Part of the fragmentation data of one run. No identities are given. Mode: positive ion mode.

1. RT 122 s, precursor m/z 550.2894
548.3664: 1.000
548.3127: 0.575
533.2829: 0.507
531.2742: 0.392
530.3628: 0.109
491.2381: 0.106
489.2354: 0.140
435.1651: 0.044
413.1916: 0.035
399.2059: 0.032
397.2014: 0.050
263.1266: 0.083
184.0727: 0.227
135.0815: 0.033
133.0640: 0.046
120.0893: 0.062
119.0854: 0.203
104.1061: 0.032

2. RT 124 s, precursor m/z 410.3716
410.3720: 0.839
393.3073: 0.029
387.2229: 0.088
375.2555: 0.090
369.2093: 0.183
357.2797: 0.021
353.1839: 0.055
352.3201: 1.000
335.3262: 0.024
335.2932: 0.557
317.2824: 0.088
307.2928: 0.024
251.2000: 0.030
195.1777: 0.031
173.1348: 0.022
149.0208: 0.039
87.0439: 0.024
59.0618: 0.666

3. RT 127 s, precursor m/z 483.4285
466.3817: 0.469
438.3791: 0.225
421.3528: 0.140
284.1782: 0.926
283.1750: 1.000
240.1524: 0.026
239.1487: 0.315
195.1217: 0.046
178.1154: 0.067
177.1117: 0.150
134.0891: 0.097
133.0850: 0.332
90.0629: 0.041
89.0601: 0.183

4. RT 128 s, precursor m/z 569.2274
569.2305: 1.000
526.4316: 0.545
526.3753: 0.015
511.2033: 0.016
509.4041: 0.096
509.1848: 0.192
489.2154: 0.017
453.1213: 0.071
397.0611: 0.029
377.0882: 0.032
327.2018: 0.257
321.0258: 0.019
283.1778: 0.019
241.0627: 0.015
223.0505: 0.024
221.1383: 0.017
184.0701: 0.012
133.0864: 0.016

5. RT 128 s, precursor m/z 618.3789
618.3771: 1.000
569.4193: 0.007
569.2297: 0.113
531.2726: 0.034
526.4278: 0.022
509.1812: 0.008
397.1980: 0.007
327.2010: 0.007
119.0850: 0.011
88.1129: 0.278
88.0755: 0.011

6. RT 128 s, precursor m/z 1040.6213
1040.6199: 0.181
848.6248: 0.297
635.3844: 0.027
553.2559: 0.035
510.3542: 1.000
492.3423: 0.020

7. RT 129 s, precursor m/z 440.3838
440.3853: 0.680
423.3577: 0.306
423.2434: 0.042
394.3524: 0.446
377.3276: 0.829
377.2669: 0.050
333.2520: 0.041
241.1525: 0.414
240.1522: 0.323
239.1477: 0.149
195.1219: 1.000
177.1115: 0.132
151.0941: 0.051
135.0907: 0.032
134.0889: 0.083
133.0860: 0.227
90.0612: 0.027
89.0609: 0.114

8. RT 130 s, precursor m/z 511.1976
511.1982: 1.000
493.3482: 0.028
487.3600: 0.302
487.2363: 0.014
473.1487: 0.016
455.1356: 0.351
185.0760: 0.019
184.0726: 0.083
104.1069: 0.016

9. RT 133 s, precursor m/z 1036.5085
1036.5145: 0.343
760.5768: 1.000
716.5522: 0.039
548.3590: 0.034
548.2991: 0.432
547.3320: 0.168
547.2684: 0.040
546.3555: 0.036
531.2738: 0.960
503.3103: 0.020
411.1804: 0.027
397.2001: 0.048
119.0845: 0.039

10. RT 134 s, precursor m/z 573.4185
573.4169: 0.485
536.3701: 1.000
536.3225: 0.098
532.1752: 0.142
518.3655: 0.125
513.3218: 0.048
513.2225: 0.048
501.3888: 0.063
495.2291: 0.055
471.1956: 0.328
457.1788: 0.092
453.1780: 0.067
435.1594: 0.073
355.2802: 0.135
331.2139: 0.066
317.1780: 0.050
313.2051: 0.075
184.0723: 0.242

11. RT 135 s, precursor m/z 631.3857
631.3785: 0.150
628.4973: 1.000
611.4710: 0.026
546.3533: 0.071
487.2760: 0.039
415.2526: 0.307
371.2270: 0.029
341.3044: 0.026
177.1125: 0.033
133.0856: 0.036
101.1086: 0.020

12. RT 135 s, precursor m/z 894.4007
894.3998: 1.000
721.5070: 0.862
721.4508: 0.018
672.5242: 0.217
672.4225: 0.025
656.1686: 0.755
638.1547: 0.057
594.1655: 0.044
521.1389: 0.029
459.2827: 0.043

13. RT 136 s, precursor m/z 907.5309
907.5425: 0.068
894.6116: 0.021
894.3963: 0.919
847.6237: 0.048
721.5098: 0.272
721.4519: 0.023
672.5270: 0.085
656.1679: 1.000
626.1588: 0.042
612.1767: 0.035
594.1691: 0.073
553.2543: 0.600
521.1358: 0.057

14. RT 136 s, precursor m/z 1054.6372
1054.6366: 0.223
907.5511: 0.039
894.3992: 0.229
847.6262: 0.056
721.4991: 0.059
672.5158: 0.022
656.1686: 0.207
594.1684: 0.026
553.2534: 0.521
546.3630: 0.027
524.3708: 1.000
184.0721: 0.081

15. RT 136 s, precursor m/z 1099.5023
1099.5007: 0.119
1054.7303: 0.036
1054.6379: 0.188
1039.5074: 0.042
894.4097: 0.124
721.5104: 0.024
656.1656: 0.049
569.2308: 0.435
553.2573: 0.139
546.3581: 0.045
524.3701: 1.000
506.3623: 0.023
184.0737: 0.086

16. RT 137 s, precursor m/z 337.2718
337.2719: 0.186
333.2792: 0.442
333.2396: 0.029
333.2049: 0.059
332.2213: 0.286
331.2163: 0.059
319.2010: 0.144
314.2127: 0.114
301.2114: 1.000
164.0933: 0.041
140.0602: 0.038
97.1066: 0.064
81.0760: 0.022
69.0693: 0.054

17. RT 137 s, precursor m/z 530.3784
530.3773: 0.298
524.3695: 0.478
506.3591: 0.050
471.3078: 0.057
341.3058: 0.064
274.2740: 0.029
184.0734: 1.000
124.9993: 0.055

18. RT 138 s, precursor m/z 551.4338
551.4365: 0.043
546.3529: 1.000
534.2905: 0.069
487.2776: 0.532
341.3052: 0.214
331.2153: 0.027
313.2048: 0.025
184.0738: 0.021
146.9810: 0.068
120.0881: 0.021
119.0849: 0.042

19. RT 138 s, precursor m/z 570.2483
562.4190: 0.029
562.3904: 0.024
562.3625: 0.067
562.3268: 1.000
562.2783: 0.024
551.4410: 0.035
551.3835: 0.076
546.3966: 0.029
546.3494: 0.271
545.3206: 0.038
534.2842: 0.052
503.2503: 0.375
487.2769: 0.213
461.1866: 0.032
371.2279: 0.047
341.3036: 0.096
331.2194: 0.039
133.0837: 0.027

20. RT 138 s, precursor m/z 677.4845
677.4786: 0.938
633.4536: 1.000
617.1776: 0.323
616.1755: 0.064
591.4256: 0.029
584.4721: 0.128
573.4131: 0.072
371.2272: 0.033

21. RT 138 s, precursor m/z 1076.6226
1076.6176: 0.101
677.4769: 1.000
677.2312: 0.021
677.1779: 0.030
633.4506: 0.306
617.1747: 0.421
616.1847: 0.042
584.4745: 0.056
573.4089: 0.033
546.3505: 0.210

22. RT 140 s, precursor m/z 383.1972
383.1968: 1.000
378.3557: 0.049
378.2670: 0.248
377.2647: 0.188
353.1862: 0.010
327.1331: 0.025
323.1763: 0.023
301.2094: 0.041
283.1487: 0.009
211.0487: 0.019
195.0402: 0.016
183.1242: 0.008
159.0201: 0.014
147.1156: 0.042
147.0798: 0.027
135.0194: 0.008
119.0843: 0.093
83.0488: 0.018

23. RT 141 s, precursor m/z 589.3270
589.3246: 1.000
587.5461: 0.025
428.3712: 0.803
59.0623: 0.198

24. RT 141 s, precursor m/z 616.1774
616.1758: 1.000
589.4268: 0.659
589.3249: 0.076
557.1614: 0.105

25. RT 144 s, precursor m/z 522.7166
506.3510: 0.046
504.3529: 0.149
403.2499: 0.041
403.2144: 0.034
341.2204: 0.028
339.2892: 0.041
258.1111: 0.049
184.0727: 1.000
125.0010: 0.092
104.1060: 0.134
86.0964: 0.028

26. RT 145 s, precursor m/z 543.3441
543.3437: 1.000
525.3723: 0.681
513.8068: 0.059
507.3626: 0.294
506.3592: 0.397
506.2910: 0.081
477.2240: 0.073
465.2290: 0.031
448.2890: 0.032
447.2859: 0.036
447.2168: 0.026
342.3059: 0.085
341.3041: 0.126
240.0989: 0.038
185.0752: 0.234
184.0727: 0.762
125.0000: 0.066
104.1069: 0.210

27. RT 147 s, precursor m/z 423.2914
400.2402: 0.039
382.2354: 0.097
359.2413: 0.107
358.2314: 0.164
342.2391: 0.051
341.2368: 0.127
340.2238: 1.000
339.2203: 0.264
322.2207: 0.044
322.2086: 0.176
321.2082: 0.137
240.0973: 0.067
228.9771: 0.045
226.0075: 0.058
190.9626: 0.056
185.0785: 0.043
184.0733: 0.221
118.9203: 0.038

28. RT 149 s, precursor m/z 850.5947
850.5873: 0.961
844.5676: 1.000
568.3313: 0.061
562.3195: 0.058
546.3500: 0.647
506.2857: 0.025
487.2780: 0.114
465.2340: 0.156

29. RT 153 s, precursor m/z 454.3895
454.3917: 1.000
452.3931: 0.601
437.3731: 0.175
436.3705: 0.016
435.3679: 0.311
413.2683: 0.053
241.1541: 0.236
240.1519: 0.210
239.1482: 0.779
195.1220: 0.055
179.1160: 0.016
177.1097: 0.054
151.0952: 0.019
135.0898: 0.017
134.0900: 0.039
133.0856: 0.122
89.0601: 0.044
85.0287: 0.026

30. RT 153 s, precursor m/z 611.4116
611.4164: 0.683
524.3713: 0.182
496.4194: 1.000
496.3394: 0.112
479.3939: 0.228
283.1756: 0.614
239.1449: 0.023
184.0720: 0.066
177.1116: 0.070
133.0860: 0.037

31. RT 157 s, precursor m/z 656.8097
656.8102: 0.023
654.3316: 0.051
640.3139: 0.231
639.3115: 1.000
638.3049: 0.069
637.3047: 0.390
584.2507: 0.070
583.2484: 0.390
582.2455: 0.098
581.2420: 0.151
550.3860: 0.120
527.1849: 0.075
526.1837: 0.041
525.1780: 0.037
337.0230: 0.020

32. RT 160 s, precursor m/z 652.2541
635.2904: 0.262
581.2305: 0.051
538.3853: 1.000
536.6960: 0.022
531.2706: 0.593
520.3663: 0.125
411.1747: 0.040
397.2010: 0.071
235.1532: 0.043
184.0729: 0.433

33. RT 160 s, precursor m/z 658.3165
652.4196: 0.038
652.3187: 0.035
641.3148: 1.000
640.3115: 0.171
639.3091: 0.140
638.3078: 0.110
637.3006: 0.096
635.2892: 0.229
585.2554: 0.253
584.2537: 0.102
583.2553: 0.056
582.2490: 0.052
581.2410: 0.048
538.3845: 0.222
531.2717: 0.127
529.1919: 0.046
525.1731: 0.032
520.3778: 0.037

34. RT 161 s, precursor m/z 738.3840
736.4908: 0.045
736.4071: 0.381
736.2702: 0.118
735.2664: 0.026
724.4072: 1.000
659.2915: 0.052
641.3177: 0.020
639.3096: 0.022
637.3043: 0.966
618.1849: 0.024
581.2419: 0.342
525.1816: 0.060
102.1286: 0.764
102.0913: 0.140
101.1080: 0.032
60.0819: 0.025

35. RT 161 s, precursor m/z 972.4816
972.4836: 0.260
655.3356: 0.052
654.3309: 0.365
638.3113: 0.194
637.3036: 1.000
581.2426: 0.147

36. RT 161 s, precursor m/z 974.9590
974.9611: 0.110
972.4839: 0.029
660.2902: 0.039
659.2864: 0.284
655.3348: 0.027
654.3303: 0.105
640.3149: 0.026
639.3097: 0.048
638.3086: 0.174
637.3046: 1.000
582.2454: 0.028
581.2415: 0.186
525.1785: 0.022

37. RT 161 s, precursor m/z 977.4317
977.4368: 0.132
975.4633: 0.071
974.9585: 0.186
972.4818: 0.040
660.2890: 0.114
659.2861: 1.000
640.3106: 0.023
639.3086: 0.037
638.3053: 0.078
637.3026: 0.258
581.2405: 0.074

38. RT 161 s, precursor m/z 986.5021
986.4968: 0.052
977.9402: 0.088
977.4379: 0.266
975.4623: 0.129
974.9587: 0.266
972.9822: 0.028
972.4813: 0.055
683.3669: 0.099
682.3638: 1.000
677.2699: 0.022
676.2634: 0.029
675.2625: 0.035
660.2875: 0.079
659.2849: 0.505
654.3337: 0.236
638.3068: 0.081
637.3053: 0.885
581.2441: 0.084

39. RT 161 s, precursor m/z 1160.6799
987.0013: 0.036
986.5021: 0.053
986.4163: 0.027
977.9403: 0.070
977.4388: 0.205
975.4631: 0.112
974.9604: 0.273
972.9865: 0.028
972.4841: 0.097
683.3653: 0.037
682.3599: 0.315
660.2876: 0.029
659.2894: 0.086
654.3289: 0.055
638.3087: 0.069
637.3051: 0.768
581.2434: 0.123
524.3706: 1.000

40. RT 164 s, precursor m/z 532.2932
412.1840: 0.126
411.1793: 0.049
398.2043: 0.186
397.2016: 0.069
308.1206: 0.054
307.1178: 0.056
264.1310: 0.113
263.1275: 0.131
244.1040: 0.023
243.1013: 0.027
236.1510: 0.034
235.1483: 0.030
135.0801: 0.025
134.0678: 0.070
133.0642: 0.189
120.0887: 0.427
119.0855: 1.000

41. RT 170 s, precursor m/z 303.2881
286.2244: 0.104
229.1794: 0.466
220.9653: 0.092
220.0683: 0.091
216.1330: 0.091
199.0284: 1.000
138.9661: 0.073
107.0747: 0.213
107.0657: 0.128
89.0617: 0.058
88.1112: 0.116

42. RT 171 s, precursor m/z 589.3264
589.3263: 1.000
553.2554: 0.338
419.1832: 0.016
59.0626: 0.319

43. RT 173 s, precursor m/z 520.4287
520.4333: 0.040
510.3914: 1.000
503.4113: 0.048
279.2316: 0.076
251.2003: 0.043
184.0725: 0.109

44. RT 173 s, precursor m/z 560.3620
560.3688: 1.000
520.4454: 0.033
520.3705: 0.008
520.3378: 0.059
510.3919: 0.100
503.4073: 0.023
501.2944: 0.406
355.3233: 0.025
279.2323: 0.015
251.1986: 0.017
184.0708: 0.013
146.9799: 0.020
104.1079: 0.023

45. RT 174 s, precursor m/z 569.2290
569.2289: 1.000
560.4279: 0.005
560.3677: 0.258
509.2278: 0.006
501.2947: 0.152
355.3173: 0.014

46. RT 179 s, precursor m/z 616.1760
616.1766: 1.000
614.2090: 0.021
557.1630: 0.125
556.4393: 0.016
556.2697: 0.041
556.1766: 0.006
539.2553: 0.219
498.1503: 0.013
483.1903: 0.020
373.0999: 0.013
371.2292: 0.012
357.0645: 0.006
355.0649: 0.008
301.0633: 0.008
253.1204: 0.006
231.0768: 0.011
175.0140: 0.008
159.0797: 0.023

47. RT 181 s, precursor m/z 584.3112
584.3116: 1.000
567.4354: 0.026
539.2555: 0.896
498.2428: 0.027
483.1904: 0.129
374.3274: 0.037
374.3051: 0.029
371.2238: 0.030
357.2997: 0.162
339.2892: 0.184
283.2611: 0.025
265.2500: 0.101
247.2404: 0.051
231.0766: 0.085
219.1786: 0.026
175.0144: 0.058
159.0800: 0.245
131.0855: 0.023

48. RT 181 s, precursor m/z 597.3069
597.3046: 1.000
584.4082: 0.078
584.3347: 0.063
584.3092: 0.269
584.2523: 0.052
584.2065: 0.118
562.4946: 0.053
555.2847: 0.052
544.4781: 0.033
539.2530: 0.336
537.2791: 0.228
483.1880: 0.035
473.1462: 0.054
455.1304: 0.138
403.2080: 0.076
269.1340: 0.033
231.0782: 0.046
59.0623: 0.152

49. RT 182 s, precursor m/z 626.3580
626.3585: 1.000
609.4040: 0.036
608.4427: 0.017
597.4428: 0.335
597.3051: 0.264
597.2188: 0.016
566.3231: 0.024
562.4838: 0.024
555.2901: 0.034
539.2477: 0.023
537.2814: 0.028
506.2918: 0.020
455.1381: 0.046
433.3615: 0.032
403.2068: 0.056
319.2264: 0.021
287.1523: 0.026
88.1124: 0.149

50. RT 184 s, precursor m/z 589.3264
589.3254: 1.000
576.3312: 0.124
531.2723: 0.446
411.1804: 0.030
397.2004: 0.045
307.1156: 0.017
263.1268: 0.055
133.0631: 0.010
119.0847: 0.025
59.0624: 0.428

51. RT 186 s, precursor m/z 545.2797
545.2783: 0.354
435.1682: 1.000
379.1064: 0.104
229.0014: 0.339
183.0406: 0.165
165.0294: 0.037

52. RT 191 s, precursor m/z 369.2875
369.2878: 1.000
362.3261: 0.029
351.3051: 0.047
345.3005: 0.250
327.2881: 0.680
271.2623: 0.041
253.2518: 0.122
235.2418: 0.022

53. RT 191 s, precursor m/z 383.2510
383.2547: 0.717
369.2867: 0.802
369.2535: 0.022
362.3253: 0.038
359.2460: 0.669
345.3029: 0.067
341.2357: 1.000
340.1581: 0.027
327.2859: 0.226
323.2244: 0.220
253.2534: 0.036
183.1310: 0.024

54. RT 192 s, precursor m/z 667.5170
667.5177: 1.000
625.5122: 0.013
607.4951: 0.140
597.4000: 0.252
580.3754: 0.014
401.2566: 0.018
383.2476: 0.024
359.2455: 0.069
345.2302: 0.070
341.2354: 0.123
327.2204: 0.099
323.2233: 0.034
309.2089: 0.024
219.1742: 0.639
203.1425: 0.030

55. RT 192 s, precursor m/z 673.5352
673.5320: 0.560
667.5157: 0.752
631.5045: 0.029
613.5102: 0.022
607.4938: 0.093
597.3992: 0.055
389.2621: 0.056
383.2467: 0.028
367.2821: 0.164
359.2457: 0.079
345.2296: 0.108
341.2357: 0.100
329.2422: 1.000
327.2195: 0.077
219.1720: 0.034

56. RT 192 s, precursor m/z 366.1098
349.2815: 1.000
241.1127: 0.277
199.0704: 0.252
84.0808: 0.164

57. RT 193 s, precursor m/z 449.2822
449.2817: 0.109
413.3182: 0.065
413.2656: 1.000
403.3206: 0.031
389.2633: 0.080
367.2812: 0.368
353.3097: 0.034
315.2338: 0.047
301.1428: 0.091
104.9927: 0.036
59.0613: 0.075

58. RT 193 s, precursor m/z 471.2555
471.2540: 1.000
449.4138: 0.014
449.3899: 0.006
449.3221: 0.013
449.2764: 0.058
449.1865: 0.012
413.2646: 0.216
411.2431: 0.008
407.2644: 0.006
389.2710: 0.024
389.2536: 0.008
367.2806: 0.123
366.2278: 0.005
315.2253: 0.014
301.1371: 0.011
243.0133: 0.015

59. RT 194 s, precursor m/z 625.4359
625.4296: 0.651
552.4017: 1.000
552.2365: 0.024
548.4733: 0.187
548.3595: 0.042
546.3705: 0.024
546.3521: 0.046
534.4112: 0.032
534.3805: 0.050
531.4249: 0.041
487.2731: 0.034
471.2508: 0.052
432.3883: 0.114
431.3829: 0.026
369.3324: 0.036
251.1953: 0.032
184.0701: 0.322
165.0904: 0.045

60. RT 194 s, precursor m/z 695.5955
695.5995: 0.289
659.2826: 0.224
638.4252: 0.046
625.4308: 0.020
580.5455: 0.025
351.3070: 1.000
350.3018: 0.043

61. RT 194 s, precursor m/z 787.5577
787.5592: 0.205
727.5386: 0.093
719.5595: 1.000
667.5159: 0.045
443.2657: 0.204
351.3062: 0.057
327.2202: 0.021

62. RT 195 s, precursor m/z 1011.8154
1011.8129: 1.000
787.5612: 0.163
727.5399: 0.174
719.5587: 0.250
695.5897: 0.016
667.5184: 0.754
653.4974: 0.036
635.4935: 0.026
503.3207: 0.019
443.2668: 0.174
401.2545: 0.035
383.2448: 0.019
351.3075: 0.016
345.2317: 0.031
327.2206: 0.041

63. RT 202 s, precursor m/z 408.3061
408.3079: 0.181
391.2832: 0.365
362.3017: 0.072
334.3079: 0.026
279.1576: 0.080
266.1720: 0.102
250.1769: 0.341
236.1609: 0.138
221.1745: 0.094
220.1662: 0.034
206.1502: 0.032
178.1196: 0.034
167.0332: 0.145
164.1032: 0.026
150.0876: 0.023
149.0222: 1.000
81.0188: 0.042
71.0865: 0.032

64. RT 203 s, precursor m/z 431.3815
431.3838: 1.000
367.2512: 0.064
349.2385: 0.030
245.1729: 0.058
244.1884: 0.116
243.0142: 0.022
228.1949: 0.188
226.1784: 0.050
211.1665: 0.027
209.1559: 0.025
198.1862: 0.027
193.1575: 0.063
181.1586: 0.039
179.0461: 0.033
175.1459: 0.057
173.1297: 0.022
163.1471: 0.059
161.0356: 0.062

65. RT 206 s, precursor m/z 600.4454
600.4499: 1.000
583.4290: 0.023
541.3257: 0.093
415.2492: 0.121
391.2851: 0.150
279.1593: 0.036
191.0689: 0.015
177.0901: 0.430
167.0327: 0.056
149.0226: 0.655
133.0852: 0.021
133.0645: 0.047

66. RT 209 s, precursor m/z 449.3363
449.3336: 0.491
393.3631: 0.022
393.2947: 0.164
284.2929: 0.035
281.1644: 0.023
151.0278: 0.041
150.0257: 0.103
149.0220: 0.077
59.0621: 1.000

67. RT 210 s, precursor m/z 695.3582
695.3560: 1.000
682.4454: 0.027
682.4197: 0.019
682.3648: 0.572
654.3184: 0.014
637.3330: 0.224
637.3027: 0.108
581.2797: 0.028
581.2437: 0.015
580.5370: 0.074
531.2686: 0.012
353.1879: 0.013
59.0619: 0.075

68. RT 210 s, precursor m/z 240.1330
240.1330: 1.000
198.9900: 0.074
198.1546: 0.074
198.0891: 0.029
195.1229: 0.146
181.0948: 0.028
177.0550: 0.028
156.0760: 0.026
156.0461: 0.118
149.0218: 0.043
139.0507: 0.037
127.0860: 0.865
97.0453: 0.041
85.0411: 0.309
84.0798: 0.029

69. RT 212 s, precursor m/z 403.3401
386.2130: 0.055
385.3580: 0.028
385.3289: 0.875
363.3018: 0.040
363.2497: 1.000
363.2198: 0.094
363.1713: 0.027
363.1484: 0.094
363.1296: 0.040
356.2892: 0.164
304.2450: 0.037
298.9446: 0.085
280.1958: 0.035
256.9217: 0.034
251.1264: 0.214
128.9532: 0.032
69.0797: 0.023

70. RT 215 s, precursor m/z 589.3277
589.3264: 1.000
436.3396: 0.545
413.2640: 0.025
391.2828: 0.468
279.1577: 0.096
261.1470: 0.018
167.0334: 0.061
149.0227: 0.231
119.0828: 0.013
59.0622: 0.308

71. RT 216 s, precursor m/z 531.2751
531.2717: 1.000
492.4067: 0.073
492.3881: 0.032
492.2600: 0.023
478.3840: 0.083
475.2922: 0.052
419.2345: 0.080
411.1806: 0.055
397.1984: 0.134
363.1716: 0.091
307.1172: 0.079
263.1256: 0.047
243.1028: 0.044
235.1479: 0.031
145.0996: 0.021
133.0640: 0.172
119.0849: 0.514
117.0698: 0.026

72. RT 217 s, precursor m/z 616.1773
616.1747: 1.000
576.4937: 0.031
576.4079: 0.021
576.3285: 0.139
559.4683: 0.033
557.1591: 0.107
541.4626: 0.011
531.2743: 0.315
529.5856: 0.007
523.4712: 0.011
498.1477: 0.026
411.1784: 0.022
397.2000: 0.040
263.1273: 0.009
133.0622: 0.008
119.0866: 0.007

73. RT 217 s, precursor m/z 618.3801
618.3762: 0.355
616.4092: 0.022
616.1718: 1.000
576.3280: 0.064
559.1738: 0.032
557.1641: 0.169
531.2720: 0.112
498.1498: 0.025
228.2711: 0.033
88.1119: 0.089

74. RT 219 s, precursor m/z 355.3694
355.3659: 0.423
338.2372: 0.027
332.2911: 1.000
332.2304: 0.020
324.3314: 0.043
310.3128: 0.062
294.9314: 0.025
199.0706: 0.027
165.0656: 0.024
59.0629: 0.027
59.0521: 0.023

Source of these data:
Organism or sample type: Mus musculus
Sample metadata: material: plasma; time: 10 months; treatment: maternal control diet, no BPA
Dataset: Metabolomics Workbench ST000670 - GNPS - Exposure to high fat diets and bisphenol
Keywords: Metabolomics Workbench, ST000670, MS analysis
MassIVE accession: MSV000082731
